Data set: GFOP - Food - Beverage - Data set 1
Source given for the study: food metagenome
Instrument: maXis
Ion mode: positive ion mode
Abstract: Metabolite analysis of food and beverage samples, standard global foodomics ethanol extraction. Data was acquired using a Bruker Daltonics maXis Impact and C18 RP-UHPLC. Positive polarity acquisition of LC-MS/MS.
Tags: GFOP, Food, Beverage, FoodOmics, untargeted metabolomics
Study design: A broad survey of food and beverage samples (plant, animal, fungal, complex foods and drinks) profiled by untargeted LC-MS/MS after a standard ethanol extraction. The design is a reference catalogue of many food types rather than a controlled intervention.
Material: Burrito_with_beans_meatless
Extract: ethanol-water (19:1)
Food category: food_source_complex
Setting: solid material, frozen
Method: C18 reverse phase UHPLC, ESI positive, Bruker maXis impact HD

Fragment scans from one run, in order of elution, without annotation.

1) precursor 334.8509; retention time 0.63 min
(329.2179 64)
(301.1284 67)
(286.1565 42)
(285.1905 42)
(273.1351 161)
(249.1342 78)
(240.1353 112)
(239.1527 68)
(232.1232 60)
(231.1244 330)
(228.1125 119)
(227.1164 45)
(226.1238 48)
(222.1184 48)
(215.1366 58)
(197.1293 51)
(183.1136 43)
(182.0798 99)
(181.0949 76)
(176.1186 91)
(165.0560 149)
(157.0511 67)
(155.1150 43)
(149.0580 118)
(139.0889 78)
(136.0755 999)
(130.1080 48)
(129.1016 622)
(129.0628 45)
(123.0430 85)
(119.0454 60)
(110.0708 419)
(86.0987 90)
(84.0814 463)
(84.0443 88)
(83.0621 43)

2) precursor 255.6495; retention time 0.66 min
(230.1494 31)
(212.1372 36)
(192.1161 72)
(182.0801 62)
(173.1266 38)
(166.0888 41)
(165.0544 217)
(151.0864 113)
(147.0433 144)
(140.1062 75)
(139.0863 32)
(137.0766 72)
(136.0753 999)
(130.0968 45)
(129.1020 455)
(123.0431 230)
(119.0486 342)
(115.0879 36)
(112.0866 52)
(110.0709 193)
(108.0438 38)
(107.0498 31)
(95.0482 60)
(92.0575 31)
(91.0547 196)
(85.0863 38)
(84.0811 462)
(84.0460 42)
(70.0656 30)

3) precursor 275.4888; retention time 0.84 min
(226.1151 78)
(209.0922 89)
(184.1118 50)
(165.0571 58)
(157.0611 59)
(139.0872 54)
(136.0753 152)
(130.1038 81)
(129.1016 999)
(119.0494 56)
(112.0786 51)
(111.0903 52)
(86.0985 39)
(84.0815 428)
(72.0825 50)

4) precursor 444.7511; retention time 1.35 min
(292.1262 52)
(267.1072 241)
(266.1277 120)
(249.0932 82)
(248.1144 106)
(221.0988 53)
(201.1216 102)
(181.0973 94)
(174.1311 65)
(173.1263 243)
(166.0651 57)
(156.0762 603)
(137.0779 52)
(136.0754 422)
(130.1068 51)
(129.1020 999)
(110.0724 277)
(101.1087 59)
(86.0936 61)
(84.0829 188)

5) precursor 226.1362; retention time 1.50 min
(216.1012 60)
(189.1102 48)
(188.1081 304)
(186.0910 113)
(170.0987 37)
(157.1101 63)
(146.0585 64)
(142.0938 39)
(137.0796 107)
(136.0752 999)
(135.0678 380)
(134.0602 166)
(124.0808 78)
(121.0624 39)
(120.0557 34)
(119.0490 349)
(118.0638 40)
(115.0845 39)
(112.0867 187)
(107.0482 100)
(100.0746 49)
(98.0601 71)
(91.0552 198)
(86.0982 180)
(70.0652 200)

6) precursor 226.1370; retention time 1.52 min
(216.1019 88)
(198.0915 39)
(188.1067 326)
(186.0897 117)
(160.0758 33)
(157.1094 100)
(140.0836 31)
(138.0747 33)
(137.0795 106)
(136.0756 999)
(135.0675 282)
(134.0605 130)
(132.1016 35)
(121.0637 39)
(120.0492 41)
(119.0487 256)
(118.0666 32)
(115.0843 50)
(113.0680 63)
(112.0850 115)
(107.0496 149)
(100.0753 54)
(98.0596 89)
(92.0572 38)
(91.0539 289)
(86.0984 106)
(70.0663 290)

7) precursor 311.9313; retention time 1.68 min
(297.1929 45)
(256.1653 51)
(249.1553 78)
(244.1654 200)
(226.1536 54)
(216.1346 83)
(182.0500 52)
(155.1169 71)
(155.0779 55)
(149.0636 72)
(147.1125 109)
(130.1037 101)
(130.0858 165)
(129.1022 999)
(127.0842 46)
(84.0808 212)

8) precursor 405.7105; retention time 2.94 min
(391.1974 41)
(387.2022 61)
(386.2148 36)
(369.1907 47)
(347.1831 36)
(304.1628 40)
(269.1253 53)
(245.1301 64)
(244.1286 428)
(241.1355 41)
(240.1327 107)
(239.1477 115)
(235.1211 63)
(231.1271 37)
(227.1037 81)
(222.1225 50)
(209.1230 53)
(183.1121 37)
(181.0971 130)
(164.1178 34)
(156.0760 182)
(147.0760 218)
(147.0430 144)
(137.0789 52)
(136.0756 999)
(130.0495 94)
(129.1009 229)
(129.0661 38)
(120.0811 84)
(119.0489 89)
(110.0712 287)
(107.0487 39)
(91.0541 52)
(84.0774 34)
(84.0447 36)
(70.0648 77)

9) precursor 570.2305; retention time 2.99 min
(570.2310 227)
(556.2570 93)
(555.2507 327)
(522.2470 225)
(521.7426 600)
(521.2418 999)
(515.3309 348)
(513.2366 106)
(512.7415 117)
(512.2367 244)
(508.2976 98)
(455.7230 134)
(447.2183 113)
(446.7177 211)
(403.7031 147)
(403.2026 303)
(401.2881 168)
(389.7041 216)
(389.2026 488)
(374.1461 132)
(362.6862 124)
(288.2025 245)
(270.1065 194)
(244.0912 105)
(237.0896 232)
(230.1134 246)
(225.0990 96)
(216.0975 136)
(215.1386 103)
(209.1171 112)
(175.1190 277)
(150.0577 241)
(141.0656 168)
(113.0711 191)
(110.0713 678)
(102.0553 178)

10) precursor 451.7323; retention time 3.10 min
(272.0626 110)
(271.0584 475)
(269.1233 31)
(245.0964 37)
(244.0661 123)
(243.0640 999)
(241.1321 52)
(227.0972 31)
(216.0741 42)
(215.1396 41)
(215.0692 382)
(201.1230 32)
(149.0236 151)
(136.0752 75)
(133.0621 59)
(129.1013 136)
(120.0811 41)
(110.0695 66)
(107.0483 37)
(86.0965 52)
(85.0297 32)
(84.0465 34)

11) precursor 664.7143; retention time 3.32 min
(647.8920 223)
(647.3901 707)
(646.8850 713)
(645.3388 250)
(644.8409 313)
(636.8424 268)
(636.3383 572)
(635.8363 999)
(633.4008 188)
(632.8927 204)
(627.3317 276)
(626.8342 227)
(622.0309 507)
(621.3337 537)
(620.8311 679)
(583.3354 196)
(582.9988 292)
(582.6707 346)
(581.8289 256)
(549.9807 495)
(549.6450 525)
(519.3121 361)
(506.9620 198)
(488.8016 222)
(355.1632 638)
(327.1663 300)
(297.1600 208)
(246.1445 556)
(243.1370 345)
(226.1176 408)
(216.1224 244)
(197.1260 179)
(133.0596 545)
(129.1014 396)
(120.0805 244)
(102.0542 234)

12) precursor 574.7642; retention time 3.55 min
(564.3214 43)
(541.2606 34)
(540.2693 63)
(459.7384 31)
(456.1684 44)
(440.2093 30)
(439.1485 30)
(438.1541 33)
(428.1712 41)
(425.7162 54)
(412.2276 35)
(411.2238 106)
(410.1655 55)
(355.1251 79)
(327.1286 46)
(311.1755 55)
(310.1745 115)
(287.0548 30)
(263.1405 36)
(237.1235 51)
(226.0832 101)
(201.1223 224)
(200.1399 35)
(198.0887 57)
(174.1316 120)
(173.1276 999)
(147.1122 92)
(136.0746 85)
(130.0869 52)
(129.1018 125)
(128.1048 34)
(120.0803 32)
(110.0714 32)
(86.0964 217)

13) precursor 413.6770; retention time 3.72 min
(399.1759 50)
(389.1925 61)
(387.1774 75)
(377.1908 228)
(359.1829 63)
(352.1385 92)
(343.1588 78)
(342.1545 384)
(320.1707 67)
(308.1705 147)
(305.0640 70)
(290.1597 214)
(285.1437 132)
(263.1389 61)
(257.1343 112)
(251.1484 105)
(235.0846 54)
(234.1189 60)
(228.1227 63)
(224.1124 105)
(207.0867 376)
(189.1227 100)
(188.0717 89)
(179.0916 195)
(166.0589 51)
(159.1113 75)
(148.0747 140)
(143.1176 222)
(136.0750 232)
(133.1041 50)
(132.1012 292)
(129.1002 110)
(120.0811 58)
(111.0727 65)
(110.0709 999)
(86.0963 300)

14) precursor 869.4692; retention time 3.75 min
(869.4691 778)
(738.4192 157)
(737.4152 359)
(710.4212 43)
(709.4223 106)
(701.3716 88)
(700.3674 374)
(699.3643 999)
(682.3386 130)
(625.3344 244)
(624.3322 670)
(607.3098 48)
(597.3397 64)
(596.3386 178)
(568.3133 85)
(567.3109 276)
(539.3174 49)
(526.2663 90)
(525.2646 339)
(511.2497 51)
(497.2688 70)
(474.2535 64)
(455.2305 171)
(454.2274 778)
(437.2017 44)
(426.2320 140)
(396.2223 64)
(372.1870 86)
(357.1728 55)
(356.1620 143)
(355.1595 859)
(246.1439 78)
(227.1201 59)
(226.1174 448)
(198.1230 70)
(115.0858 43)

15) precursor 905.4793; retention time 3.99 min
(905.4790 999)
(889.4557 5)
(888.4548 11)
(759.4149 10)
(758.4115 29)
(740.4031 7)
(662.3967 11)
(471.2182 21)
(358.1346 22)
(288.0566 6)
(287.0528 24)
(244.0915 16)

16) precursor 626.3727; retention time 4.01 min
(626.3674 63)
(624.0300 255)
(623.0284 999)
(622.0251 65)
(550.3319 51)
(541.0064 118)
(516.2921 49)
(499.2643 50)
(442.2999 82)
(414.3049 39)
(406.2260 44)
(405.7276 75)
(369.2480 90)
(360.1908 47)
(330.2186 44)
(329.2166 267)
(311.2061 77)
(287.0535 42)
(284.1367 39)
(261.1220 113)
(256.1632 112)
(239.1495 38)
(235.1426 50)
(233.1260 132)
(230.1492 366)
(212.1366 48)
(205.0953 44)
(188.0703 81)
(185.1640 47)
(183.1471 54)
(159.0913 43)
(136.0744 128)
(130.1037 42)
(129.1013 553)
(84.0805 86)
(70.0657 42)

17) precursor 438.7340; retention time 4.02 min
(386.2378 89)
(374.2382 46)
(331.1935 51)
(313.1865 30)
(287.1704 34)
(230.1490 33)
(212.1393 39)
(205.0961 142)
(189.0728 135)
(188.0692 999)
(185.1270 33)
(185.0906 41)
(183.1482 98)
(181.1328 93)
(170.0606 34)
(167.1173 37)
(159.0910 230)
(157.0958 31)
(146.0592 310)
(144.0794 56)
(139.1223 34)
(132.0797 54)
(130.0640 42)
(129.1012 102)
(118.0645 37)
(104.0523 54)
(86.0967 33)
(84.0805 120)
(70.0656 41)

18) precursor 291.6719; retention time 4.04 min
(270.1892 56)
(259.1486 68)
(253.1646 398)
(242.1291 55)
(216.0730 67)
(215.0702 112)
(211.1434 54)
(194.1183 116)
(185.1031 166)
(167.0888 69)
(153.0171 85)
(149.0219 94)
(128.9858 55)
(121.0832 76)
(120.0799 999)
(112.0863 151)
(103.0546 109)
(70.0649 78)

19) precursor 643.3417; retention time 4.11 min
(635.3352 46)
(522.2745 79)
(521.7718 125)
(478.2656 46)
(417.2563 52)
(399.1649 59)
(379.1973 56)
(367.2319 76)
(351.2011 120)
(349.1478 55)
(339.2372 85)
(310.2116 60)
(292.1271 166)
(289.1596 46)
(284.1378 56)
(275.1009 79)
(268.1644 213)
(266.1130 62)
(258.0728 44)
(256.1418 64)
(240.1697 112)
(228.1327 45)
(213.1575 51)
(211.1421 116)
(202.0851 45)
(185.1626 57)
(183.1480 151)
(181.0955 393)
(159.0915 59)
(155.0803 330)
(137.0778 90)
(136.0745 999)
(129.1010 65)
(127.0855 94)
(86.0965 56)
(70.0656 45)

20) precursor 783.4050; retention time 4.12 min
(783.4073 80)
(781.3882 141)
(780.3873 290)
(763.4234 49)
(734.3732 39)
(703.3636 39)
(681.3186 43)
(653.3441 67)
(652.8431 179)
(652.3402 244)
(640.3619 57)
(531.2832 39)
(530.7798 89)
(530.2800 135)
(502.2765 69)
(479.2595 40)
(365.2157 39)
(360.1905 85)
(287.0541 74)
(264.1398 59)
(263.1361 230)
(245.1288 328)
(244.1276 999)
(236.1470 66)
(235.1435 283)
(227.0991 56)
(218.1349 54)
(217.1316 367)
(177.1106 46)
(147.0755 159)
(136.0747 267)
(133.0843 126)
(129.1012 65)
(120.0795 55)
(86.0951 41)
(70.0656 48)

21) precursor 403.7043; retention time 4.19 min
(321.1914 40)
(318.1795 65)
(316.1599 38)
(300.1677 75)
(296.1584 36)
(247.1422 258)
(246.1155 45)
(245.1115 417)
(227.0993 40)
(222.1252 41)
(220.1493 71)
(219.1466 472)
(218.1356 35)
(217.1315 261)
(169.0948 167)
(153.1030 31)
(148.0585 39)
(141.1008 155)
(121.0829 99)
(120.0793 999)
(103.0538 38)
(70.0649 136)

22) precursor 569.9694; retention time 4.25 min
(565.2928 32)
(542.3227 40)
(507.7798 41)
(473.2348 42)
(464.2458 48)
(462.2306 56)
(445.2393 38)
(443.2567 36)
(374.1674 51)
(360.2211 53)
(333.1887 56)
(326.1670 176)
(318.1771 39)
(316.1624 50)
(315.1632 36)
(258.1425 32)
(248.1443 61)
(247.1408 322)
(245.1252 150)
(240.1311 90)
(228.1029 43)
(227.0998 367)
(220.1496 118)
(219.1463 728)
(218.1345 58)
(217.1309 342)
(199.1053 173)
(186.1214 105)
(169.0953 203)
(141.1001 169)
(133.0589 58)
(129.1004 215)
(121.0823 92)
(120.0792 999)
(72.0808 32)
(70.0651 70)

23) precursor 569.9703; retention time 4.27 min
(542.3267 34)
(507.7811 31)
(473.2385 39)
(464.2461 32)
(462.2302 58)
(374.1682 52)
(360.2217 45)
(333.1885 55)
(326.1677 161)
(318.1774 32)
(316.1632 49)
(315.1632 37)
(298.1700 30)
(258.1421 30)
(248.1447 50)
(247.1417 260)
(245.1253 129)
(240.1318 92)
(228.1031 43)
(227.1002 362)
(220.1494 88)
(219.1468 606)
(218.1344 46)
(217.1315 298)
(199.1058 177)
(186.1215 110)
(169.0956 182)
(141.1007 152)
(133.0590 52)
(129.1008 242)
(121.0827 87)
(120.0796 999)
(84.0803 32)
(72.0812 38)
(70.0651 80)

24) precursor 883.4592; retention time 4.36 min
(883.4595 215)
(817.4386 32)
(816.4250 84)
(734.8704 46)
(734.3649 65)
(733.8660 90)
(695.3391 38)
(653.3403 37)
(652.8383 123)
(652.3374 158)
(623.8386 34)
(572.3445 33)
(560.3057 40)
(530.7814 44)
(530.2766 47)
(464.2549 41)
(463.2510 113)
(435.2567 64)
(408.1891 54)
(357.2108 34)
(301.1932 108)
(300.1889 619)
(255.1671 65)
(245.1281 216)
(244.1269 999)
(235.1427 41)
(227.1030 33)
(217.1312 82)
(202.1253 74)
(201.1213 552)
(173.1272 181)
(147.0746 95)
(136.0750 99)
(86.0965 36)

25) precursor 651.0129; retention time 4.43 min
(629.3229 40)
(602.3467 40)
(568.9681 42)
(545.2895 64)
(544.9553 62)
(473.2361 58)
(471.2209 38)
(462.2314 44)
(445.2401 41)
(375.1817 38)
(374.1680 61)
(333.1893 42)
(326.1684 201)
(318.1783 76)
(316.1638 58)
(248.1451 85)
(247.1417 473)
(245.1261 164)
(244.0911 60)
(243.1325 52)
(240.1326 53)
(228.1035 44)
(227.1007 375)
(220.1503 148)
(219.1472 930)
(218.1345 59)
(217.1316 342)
(216.0963 38)
(199.1059 153)
(186.1220 73)
(169.0954 207)
(141.1008 149)
(129.1011 119)
(121.0828 96)
(120.0796 999)
(70.0656 66)

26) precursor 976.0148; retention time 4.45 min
(976.0152 999)
(973.5143 28)
(972.5146 89)
(916.5066 29)
(910.4730 38)
(853.4462 87)
(852.9464 146)
(852.4457 151)
(818.4319 45)
(817.9315 155)
(817.4290 258)
(816.9280 311)
(695.8719 46)
(695.3688 111)
(694.8699 152)
(562.2977 54)
(534.3032 43)
(471.2203 32)
(457.3633 30)
(415.2314 50)
(375.1843 41)
(326.1681 46)
(319.1801 34)
(318.1782 129)
(316.1613 63)
(288.1697 31)
(248.1447 46)
(247.1414 310)
(245.1267 103)
(244.0901 39)
(227.1011 82)
(220.1496 34)
(219.1468 215)
(217.1324 174)
(169.0967 63)
(120.0794 112)

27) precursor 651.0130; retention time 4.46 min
(629.8235 33)
(629.3211 36)
(545.2891 45)
(544.9555 47)
(473.2361 49)
(471.2202 37)
(462.2316 44)
(445.2409 42)
(375.1817 37)
(374.1677 56)
(333.1901 46)
(326.1684 203)
(318.1780 65)
(316.1620 50)
(248.1448 75)
(247.1417 426)
(245.1264 167)
(244.0909 62)
(243.1319 47)
(240.1322 55)
(228.1031 44)
(227.1004 385)
(220.1503 146)
(219.1470 889)
(218.1350 55)
(217.1317 328)
(216.0948 34)
(199.1058 170)
(186.1220 79)
(169.0957 221)
(141.1011 153)
(129.1009 118)
(121.0825 101)
(120.0795 999)
(72.0809 49)
(70.0656 67)

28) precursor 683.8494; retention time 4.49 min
(658.3485 74)
(579.3103 85)
(561.2859 187)
(560.7834 233)
(525.7665 122)
(525.2662 188)
(481.2415 50)
(480.2426 152)
(477.2386 57)
(473.2333 89)
(471.2202 96)
(445.2414 62)
(403.7048 72)
(403.2054 128)
(374.1694 77)
(333.1790 142)
(326.1676 326)
(318.1776 169)
(316.1617 64)
(298.1713 79)
(276.1516 73)
(248.1437 130)
(247.1416 771)
(245.1270 190)
(227.0999 384)
(220.1504 183)
(219.1468 999)
(218.1342 74)
(217.1305 378)
(199.1054 110)
(186.1211 151)
(169.0951 186)
(141.1012 115)
(129.1010 211)
(121.0820 68)
(120.0797 784)

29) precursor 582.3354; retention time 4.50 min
(582.3380 999)
(549.9771 481)
(549.6423 536)
(519.3121 717)
(506.9606 205)
(497.3015 223)
(491.3156 309)
(489.2982 215)
(488.7941 201)
(469.2526 479)
(463.9413 227)
(452.2271 205)
(431.9259 479)
(422.2608 502)
(382.2519 303)
(365.2308 245)
(355.1614 439)
(313.1500 223)
(273.2188 369)
(260.1587 216)
(253.1640 464)
(251.1517 415)
(244.0907 285)
(231.1216 445)
(228.1332 243)
(226.1169 600)
(226.0824 209)
(183.1472 273)
(129.0997 255)
(120.0791 670)
(115.0845 364)
(112.0869 308)
(110.0696 394)
(102.0546 306)
(86.0961 427)
(70.0654 196)

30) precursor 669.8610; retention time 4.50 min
(567.3126 31)
(474.2751 274)
(473.2717 999)
(454.2261 68)
(377.2222 39)
(376.2202 192)
(360.1866 40)
(355.1584 82)
(342.1790 40)
(279.1672 63)
(245.1253 75)
(226.1165 61)
(217.1302 56)
(199.1430 32)
(120.0792 51)
(86.0968 34)
